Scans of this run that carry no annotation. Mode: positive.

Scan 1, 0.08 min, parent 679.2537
strong (>30%): 337.105 365.136
medium (5-30%): 338.109 366.139

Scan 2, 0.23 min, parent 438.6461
strong (>30%): 138.055 168.064 183.050 203.039 245.051 263.060
medium (5-30%): 97.030 126.055 144.063 161.029 174.045 184.053 185.029 186.076 187.045 192.056 204.087 215.040 246.055 247.047 255.072 256.076 257.050 264.072 265.065 265.082 277.091 305.070

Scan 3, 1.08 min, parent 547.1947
strong (>30%): 337.105
medium (5-30%): 233.078 338.108
weak (<5%): 339.108

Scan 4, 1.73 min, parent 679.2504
strong (>30%): 337.105 365.135
medium (5-30%): 338.108 366.138

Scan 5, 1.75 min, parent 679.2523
strong (>30%): 337.105 365.136
medium (5-30%): 338.107 366.139

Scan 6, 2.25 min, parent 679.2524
strong (>30%): 337.105 365.136
medium (5-30%): 338.109 366.138
weak (<5%): 367.137

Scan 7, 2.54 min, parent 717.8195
strong (>30%): 138.056 168.066 204.086 704.360 705.366
medium (5-30%): 126.053 127.055 139.060 144.065 169.068 186.078 226.119 227.104 230.115 233.129 261.129 298.182 345.179 366.142 367.148 461.237 571.290 589.295 590.304 704.266
weak (<5%): 139.033 205.089

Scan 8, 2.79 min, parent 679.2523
strong (>30%): 337.104 365.136
medium (5-30%): 338.106 366.140
weak (<5%): 367.143

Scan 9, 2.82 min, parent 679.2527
strong (>30%): 337.105 365.136
medium (5-30%): 338.108 366.139

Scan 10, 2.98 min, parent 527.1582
strong (>30%): 231.055 249.066 527.159
medium (5-30%): 136.077 197.015 213.043 215.024 232.058 250.072 267.056 285.069 337.102 371.081 372.079 389.087 405.120

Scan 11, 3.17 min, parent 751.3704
strong (>30%): 138.056 168.066 186.076 204.087 366.140 545.296
medium (5-30%): 126.054 139.059 144.066 169.069 181.097 199.108 205.090 227.176 294.182 312.192 367.146 426.240 427.235 520.348 527.285 528.270 538.364 546.299 547.302
weak (<5%): 86.099 187.082 748.378

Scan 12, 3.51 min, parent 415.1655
strong (>30%): 245.070 263.081
medium (5-30%): 209.049 227.060 246.075 264.084 281.093 415.164
weak (<5%): 173.060 189.045 228.063

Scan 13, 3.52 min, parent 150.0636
strong (>30%): 95.050 105.036
medium (5-30%): 77.041 106.047
weak (<5%): 78.043

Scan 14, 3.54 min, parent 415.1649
strong (>30%): 245.070 263.081
medium (5-30%): 189.045 209.050 227.059 246.074 264.084 281.091
weak (<5%): 415.165

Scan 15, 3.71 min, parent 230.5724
strong (>30%): 105.035 179.002 197.013 215.023
medium (5-30%): 77.040 95.050 106.038 149.060 160.992 163.028 198.016 216.027
weak (<5%): 100.992 119.001 145.018 150.064 181.038

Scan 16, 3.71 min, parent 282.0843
strong (>30%): 105.035 149.060 197.013 215.024
medium (5-30%): 95.050 106.039 160.991 179.002 267.058
weak (<5%): 150.063 219.016 221.061

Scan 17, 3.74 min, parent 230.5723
strong (>30%): 105.035 149.061 179.002 197.013 215.023
medium (5-30%): 77.041 95.050 106.038 150.064 160.991 163.028 181.039 198.016 216.028
weak (<5%): 180.006 199.015

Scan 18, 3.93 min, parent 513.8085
strong (>30%): 89.060 133.087 149.061 166.092 177.113 217.079 496.264

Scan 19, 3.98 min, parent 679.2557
strong (>30%): 337.106 365.137
medium (5-30%): 338.110 366.141
weak (<5%): 367.142

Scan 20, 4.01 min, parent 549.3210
strong (>30%): 337.105
medium (5-30%): 133.086 233.079 338.109
weak (<5%): 89.061

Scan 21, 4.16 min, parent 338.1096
strong (>30%): 338.111
medium (5-30%): 105.035 131.003 149.012 151.010 215.021

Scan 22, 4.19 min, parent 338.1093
strong (>30%): 105.035 149.013 215.027 338.109
medium (5-30%): 131.005 197.012

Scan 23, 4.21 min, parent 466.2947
strong (>30%): 297.124 464.218 466.294
medium (5-30%): 110.072 156.077 391.154 420.287 421.286 449.156 450.167
weak (<5%): 149.061 157.087 197.014 251.130 285.072 298.128 299.141 337.102 404.161 448.286

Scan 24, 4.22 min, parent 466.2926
strong (>30%): 297.125 464.219 466.294
medium (5-30%): 105.038 110.072 156.077 247.086 271.108 298.129 390.147 391.156 391.193 404.201 420.288 421.291 449.165 463.231
weak (<5%): 131.087 149.061 155.107 197.017 285.073 343.122 346.198 422.291 463.272

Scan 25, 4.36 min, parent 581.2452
strong (>30%): 581.244
medium (5-30%): 149.062 265.141 267.156 268.161 285.061 337.104 508.214 535.235 554.255 579.233 579.356
weak (<5%): 215.026

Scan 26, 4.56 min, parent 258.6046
strong (>30%): 105.034 163.076
medium (5-30%): 106.039 160.995 179.003 197.012 215.023
weak (<5%): 115.008 149.011 164.081 229.040 233.033

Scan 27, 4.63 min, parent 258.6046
strong (>30%): 105.035 163.076 179.003 197.014 215.024
medium (5-30%): 95.050 106.038 133.020 160.992 164.080 198.015 216.027 233.033
weak (<5%): 112.993 131.002 162.113 191.058 209.074

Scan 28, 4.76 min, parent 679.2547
strong (>30%): 337.106 365.138
medium (5-30%): 338.110 366.142 367.146

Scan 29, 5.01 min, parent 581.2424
strong (>30%): 581.244
medium (5-30%): 267.158 285.123 297.122 299.141 337.108 458.174 508.216 509.215 523.229 567.222 579.356
weak (<5%): 149.058 201.131 251.118 253.138 265.146 286.133 449.203 507.206 510.225 522.223 537.253 553.239 555.259 566.214 568.228 578.340

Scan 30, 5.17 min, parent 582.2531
strong (>30%): 297.125 567.228 582.253
medium (5-30%): 225.104 267.116 267.160 283.112 284.117 285.123 286.132 287.141 298.130 299.140 337.110 353.287 440.691 449.202 463.191 505.227 508.215 509.219 510.230 523.229 537.216 537.717 564.247 566.219 568.227

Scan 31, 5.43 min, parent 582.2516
strong (>30%): 337.106
medium (5-30%): 285.123 297.124 298.129 338.110 582.250
weak (<5%): 149.062 269.135 286.130 508.212 537.211 538.221 543.240 567.234 574.251

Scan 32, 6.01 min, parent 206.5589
strong (>30%): 95.050 105.036 179.003 197.013
medium (5-30%): 77.041 117.002 150.984 160.993
weak (<5%): 106.039 165.995 168.996 198.017 202.020

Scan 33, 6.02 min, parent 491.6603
strong (>30%): 105.035 149.061 334.099
medium (5-30%): 150.065 197.014 215.024 267.056 285.067 335.102 371.083 389.094 475.111 476.114
weak (<5%): 106.038 179.003 345.067

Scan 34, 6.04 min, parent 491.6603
strong (>30%): 105.035 149.061 334.099 475.111
medium (5-30%): 150.064 179.003 197.014 215.024 267.056 285.067 335.102 371.083 389.094 476.115
weak (<5%): 106.038 345.067 372.088

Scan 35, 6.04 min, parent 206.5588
strong (>30%): 105.035 179.003 197.014
medium (5-30%): 77.041 95.051 150.984 160.993 165.997
weak (<5%): 56.970 106.039 117.004 168.997 180.005 184.003

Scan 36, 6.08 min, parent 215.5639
strong (>30%): 105.036 179.003 197.015
medium (5-30%): 77.040 95.051 117.002 160.992 198.016
weak (<5%): 106.047 147.983 202.014

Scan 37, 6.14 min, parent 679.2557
strong (>30%): 337.107 365.139
medium (5-30%): 338.110 366.142

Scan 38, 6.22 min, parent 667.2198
strong (>30%): 337.107 373.229
medium (5-30%): 261.102 338.111 353.098 355.219 371.213 374.233 391.239
weak (<5%): 233.078 247.089 389.223 622.028

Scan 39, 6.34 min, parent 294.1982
strong (>30%): 112.029 131.003 149.013 167.024 223.050 275.155
medium (5-30%): 84.015 93.022 95.087 99.023 112.992 119.003 121.035 215.023 239.134 257.143 276.158
weak (<5%): 85.105 98.975 106.029 134.997 150.016 151.020 153.008 197.016

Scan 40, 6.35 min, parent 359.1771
strong (>30%): 257.144 275.155 293.166
medium (5-30%): 105.035 112.992 131.001 149.015 163.077 239.135 276.157 294.172
weak (<5%): 149.062 215.023 258.150 285.067 331.181

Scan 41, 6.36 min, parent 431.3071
strong (>30%): 112.030 121.036 203.114 223.050 275.155 294.198 331.183
medium (5-30%): 95.087 131.003 149.014 167.024 183.175 224.055 257.145 276.156 293.166 294.698 332.187 349.194 350.200
weak (<5%): 93.022 109.102 112.989 313.174

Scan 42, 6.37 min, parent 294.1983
strong (>30%): 112.030 131.003 149.013 167.025 223.052 275.155
medium (5-30%): 84.017 93.023 95.085 99.022 116.988 121.034 215.025 224.056 239.133 257.144 276.158
weak (<5%): 86.977 100.992 106.031 112.991 119.004 132.006 183.175 185.031 258.150 275.105 279.146

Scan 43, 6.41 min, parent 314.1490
strong (>30%): 105.035 149.061
medium (5-30%): 150.064 215.025
weak (<5%): 106.039

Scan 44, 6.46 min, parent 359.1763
strong (>30%): 275.156
medium (5-30%): 105.034 163.077 239.136 257.145 276.160 293.168
weak (<5%): 131.005 149.014 149.060 164.081 258.146 285.068 294.168

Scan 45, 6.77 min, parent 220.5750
strong (>30%): 105.036 179.003 197.014 215.025
medium (5-30%): 77.041 95.051 106.039 117.004 150.986 160.993 169.000 198.018 199.044 216.026
weak (<5%): 180.008 211.030 212.988 217.019 218.153

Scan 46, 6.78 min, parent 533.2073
strong (>30%): 105.035 163.077 362.132 399.115 503.143
medium (5-30%): 106.039 149.060 164.080 197.014 215.024 301.114 302.116 363.136 381.104 382.108 400.119 504.144 505.147 521.155 522.157
weak (<5%): 179.004 359.085 401.122 523.160

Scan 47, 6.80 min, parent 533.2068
strong (>30%): 105.035 163.077 362.132 399.116 503.142
medium (5-30%): 106.039 149.060 164.082 197.014 209.067 215.024 301.112 319.050 363.135 381.106 400.116 504.149 505.151 521.152 522.160
weak (<5%): 179.003 240.095 261.081 295.086 313.102 341.077 419.121

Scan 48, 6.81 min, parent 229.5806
strong (>30%): 105.035 179.003 197.014 215.024
medium (5-30%): 77.040 95.051 106.039 160.993 198.017 216.027
weak (<5%): 117.003 202.014 211.028

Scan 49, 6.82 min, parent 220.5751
strong (>30%): 105.036 179.004 197.014 215.024
medium (5-30%): 77.039 95.051 106.039 117.005 150.985 160.992 163.078 168.997 216.026
weak (<5%): 56.969 151.989 198.016 217.030 219.022

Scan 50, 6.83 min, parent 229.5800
strong (>30%): 105.036 197.013 215.024
medium (5-30%): 77.040 95.051 160.993 179.003
weak (<5%): 216.029

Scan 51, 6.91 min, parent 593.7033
strong (>30%): 89.061 121.066 133.087 144.078 166.092 177.114 247.208 407.209 451.233 495.266
medium (5-30%): 87.047 124.083 147.084 165.093 188.108 221.140 291.233 363.184 452.236 539.299

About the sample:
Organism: Homo sapiens
Mass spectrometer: maXis
Preparation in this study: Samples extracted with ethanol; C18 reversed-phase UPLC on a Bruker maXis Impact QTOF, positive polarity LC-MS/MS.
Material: feces
Clinical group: healthy late preterm infant
Method: C18 RP-UPLC maXis Impact positive mode
Accession: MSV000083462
